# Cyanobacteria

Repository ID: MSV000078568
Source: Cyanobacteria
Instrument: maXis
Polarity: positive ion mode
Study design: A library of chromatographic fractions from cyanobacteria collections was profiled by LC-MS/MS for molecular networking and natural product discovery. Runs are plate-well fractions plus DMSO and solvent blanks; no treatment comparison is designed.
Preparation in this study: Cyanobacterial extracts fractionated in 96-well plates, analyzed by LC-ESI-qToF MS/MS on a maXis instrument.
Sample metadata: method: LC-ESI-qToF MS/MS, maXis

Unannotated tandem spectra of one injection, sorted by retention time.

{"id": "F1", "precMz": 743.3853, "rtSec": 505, "mz": [170.1024, 217.1416, 243.9463, 297.1131, 367.1053, 414.2679, 474.9392, 489.3140, 520.9067, 540.8927, 551.3555, 551.4304, 552.3530, 553.3586, 605.3087, 610.9164, 613.3124, 614.3109, 631.3224, 632.3276, 670.8873, 722.4567], "ab": [17, 14, 16, 14, 15, 15, 17, 39, 18, 17, 100, 15, 41, 20, 15, 22, 21, 21, 88, 18, 17, 24]}

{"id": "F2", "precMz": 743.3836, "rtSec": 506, "mz": [226.9529, 265.9814, 341.1249, 373.1429, 374.2005, 388.3170, 411.2316, 430.9328, 466.5297, 481.2373, 489.3232, 490.3218, 551.3567, 552.3595, 553.3589, 592.2991, 610.3300, 613.3118, 631.3194, 631.4282, 632.3251, 723.4672], "ab": [11, 8, 9, 9, 8, 7, 7, 8, 7, 8, 28, 12, 100, 32, 13, 8, 8, 30, 91, 8, 31, 9]}

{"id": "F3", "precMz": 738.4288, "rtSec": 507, "mz": [165.0951, 226.9571, 247.1945, 248.2153, 252.1394, 257.0801, 306.8515, 478.0739, 489.3140, 545.8865, 551.3516, 582.7844, 609.3288, 613.3044, 631.3198, 631.3809, 632.3215, 666.9393, 721.4551, 722.4679, 727.8289, 735.5120], "ab": [15, 22, 14, 14, 14, 20, 15, 17, 29, 16, 100, 15, 15, 18, 42, 15, 14, 14, 66, 14, 15, 16]}

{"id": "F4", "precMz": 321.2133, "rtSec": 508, "mz": [159.9640, 161.1261, 174.0768, 192.8977, 213.0735, 223.8589, 244.1135, 249.1124, 251.1131, 252.1108, 259.1264, 275.1869, 278.2150, 279.1904, 319.1734, 319.2247, 319.2542], "ab": [22, 24, 28, 21, 24, 28, 35, 26, 30, 26, 33, 26, 19, 13, 26, 100, 49]}

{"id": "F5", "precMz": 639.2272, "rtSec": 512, "mz": [226.9447, 248.1245, 297.1218, 309.2925, 396.4156, 451.2156, 452.2176, 456.8772, 465.2221, 493.2568, 503.2448, 505.2525, 521.2504, 523.2393, 525.1830, 537.2274, 539.2617, 565.2432, 566.2509, 581.2360, 636.5330, 637.3037], "ab": [19, 19, 19, 20, 21, 24, 25, 19, 41, 30, 29, 19, 30, 22, 25, 28, 21, 25, 32, 22, 24, 100]}

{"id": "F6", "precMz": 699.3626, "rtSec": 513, "mz": [278.2284, 288.9289, 293.2432, 430.9152, 433.7416, 445.2914, 446.2967, 489.3542, 507.3293, 508.3304, 509.3302, 525.2512, 567.3221, 569.2773, 570.2888, 587.2971, 588.2979, 589.2962, 619.2936, 659.2823, 674.9012, 679.4455], "ab": [8, 8, 8, 10, 8, 47, 10, 9, 96, 59, 9, 9, 8, 11, 14, 100, 33, 9, 8, 11, 8, 13]}

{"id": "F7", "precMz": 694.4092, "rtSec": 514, "mz": [131.0726, 165.1002, 169.0263, 187.0407, 219.9500, 226.9481, 234.1491, 247.2019, 270.2751, 306.1549, 311.3043, 359.1341, 454.2145, 487.2659, 507.3297, 566.3162, 582.8757, 587.2908, 631.3182, 677.4373, 678.4512, 679.4440], "ab": [20, 18, 26, 19, 19, 24, 28, 28, 22, 19, 20, 19, 21, 21, 81, 35, 18, 100, 21, 86, 31, 34]}

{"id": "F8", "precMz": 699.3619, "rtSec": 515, "mz": [141.0501, 158.9694, 165.0927, 226.9514, 301.8883, 316.1745, 430.9153, 440.1799, 445.2948, 446.2960, 458.9337, 489.3203, 507.3289, 508.3301, 569.2869, 587.2950, 588.2959, 589.3000, 678.4327, 679.4493, 685.4036, 697.4364], "ab": [7, 6, 7, 10, 7, 7, 9, 7, 23, 11, 6, 10, 100, 27, 16, 83, 35, 15, 12, 9, 7, 8]}

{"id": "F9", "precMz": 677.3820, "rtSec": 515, "mz": [124.9981, 126.0090, 165.0916, 169.0312, 192.1499, 209.1151, 247.1967, 250.9595, 257.0742, 265.9564, 291.2299, 446.9049, 487.2489, 565.2537, 565.3126, 566.3005, 566.3344, 566.3753, 589.2966, 625.3444, 674.4022, 677.3763], "ab": [47, 16, 19, 28, 14, 20, 13, 14, 16, 14, 22, 16, 17, 22, 100, 30, 18, 15, 13, 13, 16, 46]}

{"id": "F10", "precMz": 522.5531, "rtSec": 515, "mz": [214.1555, 271.3165, 283.2690, 357.1540, 396.1862, 401.8135, 420.2620, 450.2928, 451.4461, 477.2874, 501.3233, 504.3212, 505.2420, 516.8366, 518.8377, 519.5721, 519.8306, 520.2699, 520.3176, 520.4041, 520.5862], "ab": [30, 38, 28, 27, 34, 40, 26, 29, 24, 29, 31, 31, 29, 35, 33, 26, 53, 23, 100, 21, 23]}

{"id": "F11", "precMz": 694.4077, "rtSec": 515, "mz": [135.0013, 146.1061, 158.9644, 231.0665, 244.1637, 257.0798, 307.2597, 311.2878, 322.1421, 400.8210, 489.3327, 507.3278, 520.3433, 555.3031, 569.2958, 587.2926, 591.5059, 663.8557, 669.4909, 677.4371, 679.4329, 691.3240], "ab": [11, 16, 14, 11, 14, 14, 13, 12, 14, 12, 11, 71, 14, 12, 16, 100, 12, 14, 17, 75, 22, 12]}

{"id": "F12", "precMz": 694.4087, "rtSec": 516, "mz": [133.0895, 135.0060, 169.0292, 220.9221, 244.9446, 273.2271, 275.0916, 278.9161, 305.0735, 388.1411, 440.1729, 489.3186, 507.3288, 569.2841, 587.1880, 587.2946, 594.2964, 677.4431, 678.4364, 691.4767, 691.5899, 692.4954], "ab": [17, 14, 18, 13, 13, 15, 14, 14, 13, 14, 14, 22, 82, 14, 18, 65, 15, 100, 20, 18, 15, 17]}

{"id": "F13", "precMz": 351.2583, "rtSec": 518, "mz": [150.9798, 185.1544, 211.0021, 225.1528, 293.2942, 294.1610, 295.1404, 295.2774, 307.9851, 311.2969, 312.2665, 313.2905, 317.0414, 333.2774, 334.2915, 349.0560, 349.1828, 349.2412, 349.2709], "ab": [13, 13, 17, 20, 14, 13, 15, 17, 16, 14, 16, 12, 13, 18, 15, 12, 100, 21, 28]}

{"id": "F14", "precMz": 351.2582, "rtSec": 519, "mz": [143.0917, 149.0231, 163.1528, 181.1667, 183.9003, 234.1277, 237.2217, 253.1069, 272.2869, 275.3057, 285.1435, 293.2854, 311.1881, 311.2993, 313.3045, 318.0482, 320.2803, 331.3103, 333.2733, 349.1836, 349.2485, 349.2687], "ab": [20, 14, 16, 21, 15, 18, 13, 15, 16, 13, 20, 14, 20, 17, 20, 15, 14, 12, 15, 100, 11, 18]}

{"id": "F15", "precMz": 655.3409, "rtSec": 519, "mz": [105.0684, 158.9616, 209.1997, 226.9595, 243.1322, 262.9270, 293.2873, 314.1185, 349.3868, 376.1696, 401.2638, 443.2275, 445.3015, 463.3026, 464.3038, 525.2616, 525.9807, 526.2537, 543.2656, 544.2701, 554.3650, 595.2997], "ab": [9, 10, 9, 11, 10, 13, 10, 14, 9, 10, 24, 10, 10, 98, 20, 12, 11, 13, 100, 46, 10, 10]}

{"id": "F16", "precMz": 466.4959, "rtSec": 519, "mz": [183.1188, 209.0328, 214.2600, 239.1438, 242.2849, 243.2967, 259.0572, 269.8760, 318.2043, 322.2166, 324.3128, 327.9308, 359.1980, 378.1942, 380.2205, 381.2726, 385.2258, 393.1225, 450.4976, 463.2779, 463.3121, 463.7714], "ab": [68, 67, 68, 81, 65, 62, 70, 68, 70, 68, 60, 64, 64, 60, 75, 64, 62, 65, 62, 62, 100, 64]}

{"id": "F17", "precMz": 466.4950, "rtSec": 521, "mz": [140.0689, 205.8668, 210.1162, 257.1591, 265.9518, 275.7190, 296.2356, 296.2939, 311.1465, 321.2216, 383.1402, 401.1678, 403.2865, 427.3519, 445.4384, 463.2958, 463.7887, 464.2993, 464.4257], "ab": [73, 68, 80, 66, 66, 71, 77, 95, 66, 66, 71, 64, 68, 61, 70, 80, 100, 73, 57]}

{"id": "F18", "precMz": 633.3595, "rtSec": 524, "mz": [121.0655, 124.9991, 165.0927, 169.0258, 170.0270, 191.1473, 209.1146, 247.2052, 255.0757, 279.1753, 295.1919, 301.2116, 313.2024, 331.2095, 395.1424, 419.2731, 521.2864, 522.2290, 522.2892, 551.4299, 552.4350, 591.3800], "ab": [23, 19, 13, 12, 12, 10, 18, 31, 15, 10, 14, 14, 12, 12, 54, 20, 100, 13, 33, 12, 12, 11]}

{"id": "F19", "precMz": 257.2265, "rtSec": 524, "mz": [89.0563, 103.0761, 105.0808, 109.0996, 110.1035, 111.0785, 115.0748, 121.1217, 125.0938, 131.1071, 139.1192, 151.1487, 153.1247, 159.1430, 160.1430, 167.1519, 173.1517, 177.1486, 177.1659, 183.9168, 195.1399, 239.1441], "ab": [41, 68, 41, 47, 47, 46, 48, 48, 39, 43, 57, 41, 52, 72, 43, 41, 100, 42, 43, 47, 46, 44]}

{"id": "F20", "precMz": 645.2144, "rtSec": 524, "mz": [147.1133, 212.0267, 328.1816, 371.1685, 511.2358, 515.3360, 522.1949, 526.2553, 537.2269, 538.2319, 554.2236, 571.2352, 572.2385, 581.2145, 585.4186, 601.2761, 602.4055, 607.4147, 625.4413, 627.2506, 633.4122, 643.3875], "ab": [26, 22, 23, 30, 27, 24, 22, 22, 100, 36, 25, 36, 22, 71, 30, 45, 29, 23, 27, 46, 42, 35]}

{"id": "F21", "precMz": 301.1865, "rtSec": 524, "mz": [103.0735, 111.0785, 125.0950, 131.1024, 142.1666, 147.1084, 167.1441, 181.1616, 183.1729, 188.1718, 209.1914, 211.2423, 223.1276, 239.2380, 240.2478, 257.2455, 258.2501, 259.2547, 259.2914, 283.2020, 289.6906, 299.1980], "ab": [13, 12, 17, 12, 15, 13, 13, 17, 13, 25, 13, 13, 14, 13, 49, 24, 100, 53, 13, 13, 15, 12]}

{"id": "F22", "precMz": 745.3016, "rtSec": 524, "mz": [94.0704, 135.1400, 183.1082, 417.2004, 485.2395, 489.3188, 543.2731, 551.3557, 552.3514, 566.2427, 614.2938, 631.3215, 632.3247, 677.3793, 678.3808, 679.3672, 730.5372, 742.3884, 742.4509, 742.8438, 743.4424, 743.5250], "ab": [7, 8, 8, 8, 9, 13, 9, 22, 12, 10, 11, 29, 12, 100, 31, 11, 8, 9, 8, 8, 80, 9]}

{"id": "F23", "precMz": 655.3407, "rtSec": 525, "mz": [323.0885, 401.2665, 402.2701, 445.2915, 446.2937, 463.3030, 464.3064, 465.3152, 525.2618, 526.2648, 543.2712, 544.2731, 545.2756, 653.4324], "ab": [2, 12, 5, 4, 2, 100, 29, 3, 8, 5, 98, 28, 7, 2]}

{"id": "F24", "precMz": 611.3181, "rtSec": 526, "mz": [207.0592, 241.1146, 282.3294, 311.1687, 331.1775, 407.2349, 419.2793, 420.2783, 444.2180, 463.2034, 478.2379, 481.2299, 499.2410, 500.2484, 525.1615, 535.2358, 536.2411, 550.2587, 551.2540, 551.2935, 573.3850, 609.2710], "ab": [13, 10, 12, 13, 12, 11, 71, 19, 10, 18, 12, 17, 100, 34, 12, 16, 14, 48, 29, 13, 10, 89]}

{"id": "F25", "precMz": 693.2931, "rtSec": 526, "mz": [127.1553, 134.9669, 155.1103, 160.1206, 166.9618, 169.0253, 181.1138, 215.0973, 292.2194, 401.2242, 445.1391, 452.2420, 535.0511, 593.4198, 607.2393, 610.2287, 634.3329, 652.5408, 677.4339, 678.4476, 685.3320, 689.4162], "ab": [30, 27, 25, 25, 24, 26, 25, 22, 22, 24, 22, 24, 31, 22, 33, 24, 30, 24, 100, 63, 28, 24]}

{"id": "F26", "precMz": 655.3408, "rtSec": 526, "mz": [191.0095, 337.1630, 401.2671, 401.2962, 402.2728, 445.2917, 463.3050, 464.3073, 465.3116, 525.2587, 526.2628, 543.2707, 544.2745, 545.2767, 635.4231], "ab": [3, 2, 15, 9, 4, 6, 100, 21, 5, 7, 3, 79, 31, 7, 4]}

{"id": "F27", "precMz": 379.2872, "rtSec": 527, "mz": [98.9864, 152.1070, 153.1294, 158.9722, 185.0062, 295.1904, 301.1428, 301.2097, 302.2244, 311.1506, 313.2044, 321.3185, 331.2104, 332.2076, 337.1287, 349.2207, 361.3010, 377.1440, 377.2465, 377.2953], "ab": [51, 37, 38, 46, 36, 100, 34, 63, 40, 40, 74, 39, 74, 37, 39, 41, 34, 43, 40, 35]}

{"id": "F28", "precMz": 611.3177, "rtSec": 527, "mz": [178.0133, 217.0744, 217.0976, 219.1047, 239.1477, 263.1667, 279.0562, 301.2049, 334.1872, 347.1566, 401.2675, 419.2770, 420.2811, 481.2406, 482.2650, 499.2425, 500.2507, 501.2460, 550.2684, 585.4934, 609.2646, 609.3525], "ab": [9, 7, 7, 7, 8, 8, 9, 8, 8, 8, 11, 100, 30, 16, 8, 87, 23, 9, 11, 8, 28, 15]}

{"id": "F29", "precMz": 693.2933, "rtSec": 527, "mz": [125.0010, 168.1053, 196.9790, 213.0481, 247.2185, 254.1470, 343.2052, 354.2468, 393.2265, 395.3796, 396.2900, 439.1755, 502.2558, 553.2433, 554.2686, 566.3197, 576.2916, 607.2297, 633.3445, 677.4418, 690.5154, 690.5792], "ab": [28, 25, 25, 27, 33, 24, 24, 24, 24, 36, 44, 23, 30, 25, 25, 35, 25, 30, 29, 100, 32, 27]}

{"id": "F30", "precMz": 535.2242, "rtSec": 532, "mz": [184.0537, 190.0918, 221.0838, 326.1555, 405.2128, 412.2557, 433.2039, 434.2438, 435.2499, 435.7397, 437.2611, 445.1929, 447.2133, 448.2188, 506.2305, 507.2727, 508.2762, 518.2488, 532.8536, 533.2484, 533.3713, 533.4431], "ab": [8, 7, 7, 7, 8, 8, 17, 15, 22, 8, 10, 11, 19, 9, 9, 32, 13, 7, 8, 100, 9, 8]}

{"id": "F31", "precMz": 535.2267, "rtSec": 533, "mz": [420.2302, 433.2016, 433.2396, 434.2057, 434.2447, 435.2530, 436.2542, 447.2188, 448.2182, 448.2529, 461.2326, 463.2791, 473.2338, 474.2455, 492.2610, 506.2325, 507.2273, 507.2742, 508.2835, 521.2557, 532.3423, 533.2529], "ab": [9, 29, 13, 8, 18, 61, 16, 47, 21, 12, 16, 11, 10, 16, 7, 23, 13, 66, 27, 8, 8, 100]}

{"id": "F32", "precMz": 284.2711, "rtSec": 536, "mz": [111.0783, 121.0984, 130.1198, 135.1189, 149.0255, 153.1263, 157.1232, 163.1502, 167.1549, 169.9903, 207.1328, 219.0949, 222.9726, 233.8932, 242.2487, 247.2461, 248.1805, 248.2369, 277.0777, 282.0709, 282.1411, 282.2012], "ab": [76, 71, 72, 79, 100, 71, 90, 78, 95, 88, 71, 90, 66, 67, 60, 71, 100, 71, 84, 66, 62, 71]}

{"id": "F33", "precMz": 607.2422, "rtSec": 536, "mz": [207.0081, 235.0447, 247.2036, 357.2322, 373.0925, 401.2664, 419.2791, 420.2801, 434.2426, 435.2382, 437.2036, 464.2201, 477.2225, 499.2432, 533.2544, 534.2603, 535.2600, 550.2535, 551.2658, 589.3818, 605.3719, 605.4311], "ab": [10, 12, 10, 10, 10, 12, 100, 13, 11, 11, 11, 15, 13, 68, 11, 17, 12, 33, 12, 22, 13, 13]}

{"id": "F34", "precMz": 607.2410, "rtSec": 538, "mz": [135.0011, 165.0965, 222.0261, 227.9617, 344.2479, 419.2754, 420.2787, 430.4000, 447.2156, 460.2288, 481.2311, 492.2455, 499.2414, 500.2363, 533.2537, 535.2709, 550.2484, 551.2637, 554.6603, 589.3901, 605.3798, 605.4244], "ab": [13, 14, 13, 13, 15, 76, 17, 13, 15, 16, 17, 21, 100, 13, 14, 26, 45, 18, 16, 16, 18, 17]}

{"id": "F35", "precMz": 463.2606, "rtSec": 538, "mz": [129.9815, 214.2542, 242.2923, 281.0063, 324.2054, 325.1123, 325.1769, 396.9028, 400.6811, 438.2905, 445.3243, 460.2297, 461.2570, 461.3263, 461.3789], "ab": [57, 63, 78, 57, 59, 54, 53, 57, 65, 100, 81, 53, 41, 62, 50]}

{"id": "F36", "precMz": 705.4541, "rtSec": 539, "mz": [100.1097, 158.9644, 167.0104, 177.1116, 226.9478, 250.0275, 298.1769, 371.1667, 382.2061, 390.1466, 401.9252, 430.9151, 474.9389, 538.2166, 618.3441, 633.3652, 635.3545, 644.9185, 664.3633, 702.5042, 703.0323, 703.4926], "ab": [33, 42, 42, 34, 53, 39, 38, 34, 34, 55, 34, 100, 35, 38, 35, 90, 52, 38, 34, 52, 44, 66]}

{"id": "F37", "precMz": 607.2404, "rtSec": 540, "mz": [135.0753, 158.9669, 163.1455, 173.0784, 192.0203, 200.9551, 226.9598, 243.0706, 401.2698, 419.2771, 429.1922, 433.2368, 451.2349, 481.2411, 499.2426, 533.2708, 550.2758, 571.3817, 571.4435, 589.3817, 605.2849, 605.4168], "ab": [13, 11, 13, 16, 26, 12, 12, 11, 16, 100, 11, 12, 13, 33, 85, 15, 11, 11, 12, 12, 12, 26]}

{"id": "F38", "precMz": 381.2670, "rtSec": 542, "mz": [141.0358, 145.1016, 157.1208, 196.1108, 220.9069, 268.0684, 268.2639, 272.9702, 281.2430, 289.1385, 296.2591, 312.2630, 317.2929, 322.3095, 332.2213, 336.3499, 337.2298, 341.2313, 346.6922, 351.3009, 365.3287, 379.2978], "ab": [58, 92, 69, 69, 100, 85, 56, 60, 76, 82, 92, 58, 58, 58, 63, 68, 66, 60, 63, 84, 65, 58]}

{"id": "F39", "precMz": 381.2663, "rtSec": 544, "mz": [109.1013, 154.1177, 171.0270, 171.1467, 172.1163, 172.1476, 175.9508, 239.2431, 266.1857, 273.0820, 283.2619, 294.1158, 295.3591, 329.7130, 331.2176, 352.2524, 361.3165, 378.2910, 378.7878, 379.2086, 379.2552, 379.3869], "ab": [100, 28, 22, 29, 23, 22, 22, 57, 20, 27, 27, 20, 33, 25, 23, 21, 24, 26, 33, 31, 23, 32]}

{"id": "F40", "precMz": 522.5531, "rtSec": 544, "mz": [136.1107, 177.0795, 184.8865, 193.0663, 209.1249, 233.9816, 247.8736, 270.3218, 286.1052, 320.8681, 381.3036, 437.2623, 445.3242, 451.2130, 453.1591, 455.2658, 459.3381, 479.1880, 481.3244, 503.3559, 519.3414, 520.4288], "ab": [50, 70, 43, 63, 46, 42, 43, 100, 70, 57, 50, 49, 45, 51, 46, 43, 43, 49, 46, 43, 45, 71]}

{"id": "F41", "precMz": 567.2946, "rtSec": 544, "mz": [146.9804, 149.0960, 178.1241, 226.9540, 294.9405, 311.0688, 336.9011, 336.9303, 362.9257, 365.3401, 375.2497, 376.2567, 430.9143, 437.2166, 455.2155, 456.2109, 457.2155, 485.1994, 517.2204, 528.0086, 564.3451, 565.1346], "ab": [11, 13, 11, 13, 16, 11, 12, 11, 14, 11, 100, 20, 11, 21, 95, 17, 12, 13, 11, 16, 11, 11]}

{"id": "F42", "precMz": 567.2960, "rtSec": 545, "mz": [146.9852, 158.9620, 165.0950, 185.1219, 213.1054, 226.9552, 240.9223, 249.1093, 284.2942, 294.9333, 361.3186, 362.9248, 366.3599, 375.2513, 376.2577, 380.2088, 425.3545, 430.9595, 445.1269, 455.2159, 456.2159, 565.3726], "ab": [10, 9, 10, 10, 9, 36, 13, 17, 16, 13, 11, 14, 9, 100, 22, 11, 9, 9, 9, 100, 23, 12]}

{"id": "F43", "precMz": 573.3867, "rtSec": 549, "mz": [185.1326, 213.0269, 230.1264, 283.2550, 345.1415, 353.2200, 356.2815, 366.1579, 370.0475, 376.8797, 378.2907, 421.3058, 429.2035, 437.1413, 475.3628, 481.1669, 502.2893, 507.1389, 557.5734, 570.3209, 571.3164, 571.3729], "ab": [61, 47, 51, 57, 49, 73, 51, 48, 47, 47, 48, 58, 48, 58, 52, 65, 58, 47, 47, 83, 51, 100]}

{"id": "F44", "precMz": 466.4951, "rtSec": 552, "mz": [196.1639, 197.9793, 199.1408, 234.1371, 267.2744, 293.2876, 319.1991, 325.0803, 328.9298, 377.2048, 383.3346, 401.3747, 405.3985, 407.2473, 423.3426, 435.7330, 446.3833, 447.3842, 461.2379, 463.2055, 463.7777, 464.4910], "ab": [52, 52, 56, 49, 51, 47, 45, 55, 51, 48, 52, 65, 47, 48, 48, 53, 48, 50, 51, 56, 100, 50]}

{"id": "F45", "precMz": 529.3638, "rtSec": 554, "mz": [150.0963, 155.0752, 163.1124, 167.0798, 170.1099, 220.0121, 222.9077, 239.1225, 242.8410, 311.0060, 335.1837, 381.2924, 397.8312, 460.3241, 461.2947, 503.5707, 509.3914, 526.4012, 527.2835, 527.3318, 527.3981, 527.4402], "ab": [37, 62, 50, 42, 37, 36, 37, 57, 37, 36, 40, 52, 46, 42, 37, 36, 43, 79, 100, 40, 58, 50]}

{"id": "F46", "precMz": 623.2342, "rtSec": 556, "mz": [124.1310, 363.1227, 407.2272, 438.2322, 451.2384, 463.2180, 477.2282, 478.2371, 489.9105, 522.2159, 523.2375, 533.2471, 536.2429, 550.2528, 550.3062, 550.7967, 551.2523, 552.2596, 580.3085, 595.2602, 619.7936, 621.3712], "ab": [12, 12, 17, 13, 16, 23, 25, 23, 12, 13, 12, 12, 16, 100, 26, 12, 57, 19, 13, 19, 15, 18]}

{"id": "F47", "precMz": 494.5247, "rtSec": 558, "mz": [172.1163, 184.2027, 217.0824, 226.9496, 243.2874, 251.0253, 254.1461, 272.1983, 315.2337, 357.1422, 381.1987, 395.1685, 399.3083, 401.9285, 426.6932, 427.2235, 436.2269, 456.3137, 483.3168, 491.3033, 491.3365, 492.5521], "ab": [46, 49, 75, 100, 60, 50, 68, 60, 61, 51, 53, 69, 46, 55, 57, 45, 48, 48, 56, 56, 48, 60]}

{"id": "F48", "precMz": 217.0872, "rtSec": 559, "mz": [68.0951, 135.1168, 160.1353, 201.1608, 215.0925], "ab": [70, 100, 83, 68, 92]}

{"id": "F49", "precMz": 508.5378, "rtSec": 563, "mz": [156.0755, 200.1100, 218.0661, 242.2774, 256.3017, 265.9656, 286.3145, 304.9660, 321.0827, 371.1627, 371.2437, 375.1948, 381.1763, 464.5088, 471.1024, 474.8265, 481.8188, 485.7967, 505.1006, 506.5287, 506.5715], "ab": [57, 69, 55, 58, 57, 54, 57, 58, 75, 100, 58, 82, 57, 66, 80, 74, 55, 57, 38, 57, 55]}

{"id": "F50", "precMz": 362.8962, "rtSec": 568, "mz": [149.0220, 158.9653, 207.0302, 223.1365, 226.9527, 229.0446, 231.0816, 247.1290, 253.2085, 305.2403, 337.1937, 343.3224, 360.2267, 361.1166, 361.1657, 361.2338, 361.2661], "ab": [17, 15, 9, 7, 100, 7, 7, 9, 9, 8, 10, 8, 9, 12, 9, 6, 8]}

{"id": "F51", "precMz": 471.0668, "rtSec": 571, "mz": [97.9967, 105.0704, 116.0524, 117.0571, 129.9973, 172.1144, 173.1184, 174.1153, 196.1217, 209.0412, 219.0771, 286.0322, 288.0457, 302.1331, 332.6780, 395.1585, 405.2014, 410.4325, 468.4345, 468.5287, 469.2923, 469.4488], "ab": [12, 14, 49, 12, 19, 100, 12, 12, 12, 15, 13, 38, 20, 16, 12, 19, 15, 14, 28, 22, 33, 21]}

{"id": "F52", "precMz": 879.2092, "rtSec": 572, "mz": [116.0547, 172.1153, 226.9482, 268.0258, 270.0226, 286.0340, 471.1052, 472.1068, 473.1030, 474.1052, 475.0963, 522.5938], "ab": [3, 17, 2, 2, 3, 4, 100, 27, 73, 12, 5, 3]}

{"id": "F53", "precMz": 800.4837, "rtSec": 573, "mz": [120.0074, 158.9692, 203.1918, 218.9272, 226.9526, 242.9275, 264.9050, 276.0886, 365.2791, 380.2786, 392.3496, 398.2871, 424.1161, 430.9035, 441.3159, 455.2748, 624.5177, 625.5170, 647.7902, 735.0708, 797.1948, 798.3607], "ab": [26, 32, 29, 24, 23, 28, 25, 24, 27, 23, 30, 31, 27, 28, 32, 28, 100, 75, 33, 25, 26, 26]}

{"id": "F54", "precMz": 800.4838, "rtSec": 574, "mz": [158.9640, 200.9580, 226.9542, 301.7148, 302.9844, 315.1628, 336.9263, 345.1525, 382.2907, 412.1474, 441.2984, 456.9231, 470.9398, 486.2820, 510.3562, 522.5913, 523.5854, 524.8219, 608.8704, 624.5142, 625.5089, 690.2128], "ab": [29, 20, 31, 22, 17, 17, 17, 20, 18, 19, 24, 18, 18, 17, 21, 17, 23, 17, 18, 100, 79, 21]}

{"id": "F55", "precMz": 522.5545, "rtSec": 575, "mz": [53.8982, 146.9801, 158.9613, 173.1093, 214.1533, 266.9713, 267.9963, 270.3158, 272.1945, 331.2245, 332.2257, 342.0876, 345.2816, 376.2654, 382.3410, 388.9516, 411.1912, 412.1974, 488.3232, 519.4042, 520.3223, 520.5764], "ab": [20, 22, 23, 22, 22, 22, 20, 68, 34, 47, 37, 23, 27, 21, 26, 22, 100, 24, 24, 23, 26, 37]}

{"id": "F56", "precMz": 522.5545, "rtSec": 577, "mz": [147.0743, 148.9939, 153.1361, 177.1111, 184.8863, 243.0390, 270.3120, 320.8587, 331.2226, 332.2345, 338.8500, 388.8555, 396.4586, 411.1867, 411.2875, 412.1822, 413.3398, 485.2779, 520.1878, 520.3748, 520.5925, 520.8082], "ab": [23, 23, 23, 24, 24, 21, 39, 23, 62, 37, 25, 26, 25, 100, 21, 23, 24, 22, 23, 23, 65, 23]}

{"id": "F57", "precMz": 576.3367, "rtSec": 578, "mz": [158.9669, 182.9683, 216.1107, 220.9398, 232.1353, 251.1234, 274.0762, 322.2350, 371.1629, 431.7844, 439.4498, 537.3536, 539.2000, 544.3170, 565.9019, 573.2473, 573.3357, 573.4256, 573.8667, 573.9763, 574.3949, 574.4922], "ab": [66, 72, 79, 78, 78, 64, 75, 66, 66, 94, 84, 64, 73, 70, 75, 93, 67, 100, 67, 64, 81, 66]}

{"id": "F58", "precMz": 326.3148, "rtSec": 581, "mz": [138.1259, 172.1164, 174.9916, 186.2145, 212.1395, 256.2646, 257.2741, 261.1205, 268.1760, 269.1641, 286.3140, 324.2303], "ab": [26, 37, 27, 21, 21, 100, 26, 25, 30, 24, 51, 64]}

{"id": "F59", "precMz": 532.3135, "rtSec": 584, "mz": [158.9643, 226.9416, 232.1261, 254.1433, 264.1223, 283.1719, 298.6786, 303.2206, 314.7398, 336.2664, 395.2332, 399.2889, 491.3062, 498.8050, 521.3601, 522.3762, 525.2835, 529.2984, 529.3973, 529.8803, 530.3145, 530.3763], "ab": [19, 17, 20, 34, 17, 18, 20, 21, 17, 23, 20, 25, 20, 19, 61, 19, 18, 17, 47, 17, 35, 100]}

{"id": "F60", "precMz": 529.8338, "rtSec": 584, "mz": [133.0865, 140.1489, 169.1978, 188.1063, 210.1074, 214.1001, 229.2344, 304.0388, 311.2832, 333.2270, 334.2956, 362.9260, 395.7229, 405.1143, 473.2838, 493.3590, 504.1469, 520.7291, 521.3815, 521.8815, 527.4050, 528.3134], "ab": [75, 28, 31, 27, 27, 29, 27, 29, 29, 27, 27, 51, 29, 29, 30, 29, 29, 29, 100, 30, 29, 29]}

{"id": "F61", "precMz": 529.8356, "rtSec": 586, "mz": [107.9699, 133.0848, 144.0814, 166.0911, 199.1035, 199.1315, 268.9489, 283.2722, 298.1629, 326.0962, 361.1277, 395.7307, 396.8951, 402.2959, 412.2289, 488.3955, 521.3556, 521.3874, 521.8797, 522.8558, 526.3143, 527.3968], "ab": [55, 51, 68, 64, 72, 61, 57, 53, 54, 53, 51, 86, 52, 55, 59, 54, 62, 51, 100, 53, 52, 94]}

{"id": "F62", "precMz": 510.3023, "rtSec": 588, "mz": [188.1010, 226.9537, 243.1573, 256.2982, 276.1485, 284.3381, 342.6996, 373.7122, 429.2332, 439.7958, 441.1445, 441.4246, 471.1044, 499.3490, 499.8517, 507.3243, 507.4387, 507.5117, 508.2792, 508.3322, 508.4306, 508.5803], "ab": [3, 3, 3, 4, 3, 2, 2, 3, 2, 2, 3, 2, 5, 5, 4, 9, 4, 2, 2, 3, 4, 100]}

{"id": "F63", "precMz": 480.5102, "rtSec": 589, "mz": [107.9658, 170.0529, 195.1760, 231.1602, 242.2802, 254.2796, 256.3014, 330.2555, 344.9943, 363.3316, 372.8281, 412.3179, 413.2597, 425.2483, 437.2835, 441.3029, 442.2981, 463.2955, 478.2918, 478.4547, 478.9011], "ab": [27, 24, 32, 27, 25, 23, 27, 31, 24, 26, 27, 26, 25, 31, 24, 100, 25, 23, 27, 21, 26]}
